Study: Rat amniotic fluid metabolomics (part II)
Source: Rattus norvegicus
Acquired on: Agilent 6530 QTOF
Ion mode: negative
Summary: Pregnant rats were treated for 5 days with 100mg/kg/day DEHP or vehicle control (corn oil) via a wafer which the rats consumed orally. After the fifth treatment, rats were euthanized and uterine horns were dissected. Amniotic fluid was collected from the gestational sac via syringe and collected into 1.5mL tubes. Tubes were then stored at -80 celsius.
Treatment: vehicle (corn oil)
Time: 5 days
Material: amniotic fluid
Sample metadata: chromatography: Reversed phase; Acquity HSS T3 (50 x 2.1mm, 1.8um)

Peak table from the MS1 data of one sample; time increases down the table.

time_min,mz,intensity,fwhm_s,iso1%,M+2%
26.36,174.878,1.0e3,6,-,-
26.37,271.838,9.5e2,31,-,-
26.39,268.853,1.1e3,14,-,-
26.39,246.888,1.0e3,16,-,-
26.40,284.876,2.8e3,5,-,-
26.40,291.787,9.1e2,5,-,-
26.41,269.841,1.1e3,16,-,-
26.42,169.835,1.3e3,25,-,-
26.43,201.887,3.0e3,19,-,-
26.43,197.809,2.0e3,24,-,-
26.43,195.850,1.1e3,22,-,-
26.45,155.866,1.6e3,133,-,-
26.45,171.139,1.2e3,19,-,-
26.45,199.805,9.9e2,16,-,-
26.45,303.899,9.0e2,13,-,-
26.46,115.953,1.8e3,23,-,-
26.46,189.917,1.1e3,5,-,-
26.47,195.812,1.5e3,19,-,-
26.47,148.935,1.0e3,6,-,-
26.48,987.634,3.0e3,7,55,23
26.48,943.623,2.6e3,8,69,-
26.48,993.651,2.3e3,8,53,23
26.48,915.635,2.0e3,8,59,57
26.48,138.894,2.0e3,25,-,-
26.48,149.919,1.7e3,72,-,-
26.48,379.269,1.3e3,19,-,-
26.48,184.902,1.1e3,10,-,-
26.48,983.621,1.1e3,9,63,48
26.48,362.943,1.0e3,6,-,-
26.48,231.930,9.4e2,12,-,-
26.49,207.923,1.6e3,20,-,-
26.49,182.900,1.3e3,18,-,-
26.49,167.837,1.1e3,17,-,-
26.50,847.647,4.6e3,8,60,48
26.50,988.631,1.6e3,9,36,21
26.50,172.870,1.3e3,35,-,-
26.50,289.919,1.3e3,12,-,-
26.50,203.971,1.3e3,14,-,-
26.50,173.927,4.8e3,17,-,-
26.50,268.855,1.1e3,5,-,-
